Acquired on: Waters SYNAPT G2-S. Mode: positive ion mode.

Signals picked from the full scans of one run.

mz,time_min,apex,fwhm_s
749.426,13.84,2.1e2,36
653.421,13.84,1.9e2,11
572.818,13.89,2.5e2,33
383.257,13.89,1.7e2,29
760.472,13.92,2.9e2,20
214.854,13.92,2.9e2,34
537.174,13.92,2.6e2,70
723.520,13.92,1.9e2,14
466.245,13.95,3.0e2,29
376.223,13.95,3.0e2,15
424.287,13.95,2.8e2,20
637.399,13.95,2.3e2,37
374.347,13.95,2.3e2,39
547.415,13.95,1.9e2,15
743.449,13.98,3.1e2,57
673.425,13.98,3.0e2,16
89.061,13.98,2.8e2,65
660.875,13.98,2.8e2,18
949.304,13.98,2.6e2,24
732.562,13.98,2.2e2,19
204.126,14.01,2.9e2,29
540.333,14.01,2.6e2,20
533.351,14.01,2.4e2,19
705.400,14.04,2.6e2,37
438.217,14.04,2.5e2,18
738.452,14.04,2.0e2,12
509.812,14.04,1.9e2,12
679.494,14.04,1.8e2,10
321.304,14.09,3.1e2,43
458.356,14.09,2.4e2,35
810.567,14.09,1.9e2,16
854.599,14.09,1.7e2,16
562.856,14.09,1.4e2,20
276.274,14.12,2.5e2,13
586.316,14.12,2.3e2,19
316.291,14.12,2.3e2,26
717.452,14.12,1.8e2,31
410.292,14.15,3.1e2,15
516.552,14.15,2.9e2,15
727.423,14.15,2.6e2,16
766.557,14.15,1.9e2,22
625.296,14.15,1.6e2,20
674.521,14.17,2.5e2,32
390.341,14.17,2.5e2,15
642.397,14.17,2.4e2,47
664.407,14.17,2.2e2,27
138.057,14.17,2.1e2,37
332.312,14.20,2.0e2,26
202.219,14.20,1.9e2,28
59.061,14.20,1.7e2,25
424.293,14.20,1.5e2,11
241.159,14.20,1.3e2,13
726.908,14.23,3.0e2,29
585.305,14.23,2.1e2,15
479.279,14.23,1.4e2,19
415.262,14.26,2.1e2,31
608.328,14.26,2.0e2,14
696.450,14.26,2.0e2,11
437.210,14.30,3.1e2,23
843.695,14.30,3.0e2,32
541.273,14.30,2.6e2,99
629.390,14.30,2.3e2,25
919.731,14.32,2.0e2,38
288.222,14.32,1.8e2,9
268.268,14.35,2.5e2,16
815.667,14.35,2.3e2,34
158.098,14.38,2.7e2,18
537.176,14.38,2.5e2,21
766.547,14.38,2.3e2,30
310.219,14.38,2.2e2,49
855.704,14.38,2.0e2,14
789.647,14.38,2.0e2,19
321.303,14.41,2.3e2,21
649.323,14.41,2.0e2,22
422.478,14.41,1.8e2,24
947.303,14.44,2.8e2,30
584.869,14.44,2.7e2,47
869.722,14.44,2.7e2,20
476.314,14.44,2.7e2,46
191.145,14.44,2.2e2,11
197.130,14.44,2.0e2,13
539.248,14.44,1.8e2,40
571.609,14.47,2.6e2,22
437.216,14.47,2.2e2,15
627.308,14.52,2.4e2,25
522.606,14.52,2.4e2,38
319.290,14.52,2.3e2,22
576.360,14.52,1.9e2,16
870.717,14.56,2.9e2,29
885.746,14.56,2.3e2,11
620.390,14.56,2.2e2,11
630.342,14.56,2.1e2,17
530.537,14.56,1.5e2,17
620.377,14.59,2.8e2,19
429.245,14.59,2.7e2,24
357.072,14.59,2.1e2,18
382.323,14.59,1.3e2,13
349.333,14.62,2.8e2,19
221.088,14.62,2.3e2,19
738.459,14.62,1.9e2,20
538.171,14.65,2.5e2,13
410.294,14.65,2.5e2,13
629.398,14.65,1.8e2,17
431.091,14.65,1.4e2,13
166.111,14.71,1.9e2,11
927.213,14.74,2.7e2,15
520.341,14.74,2.0e2,11
875.752,14.77,1.8e2,19
1023.327,14.80,2.6e2,29
803.674,14.83,2.8e2,24
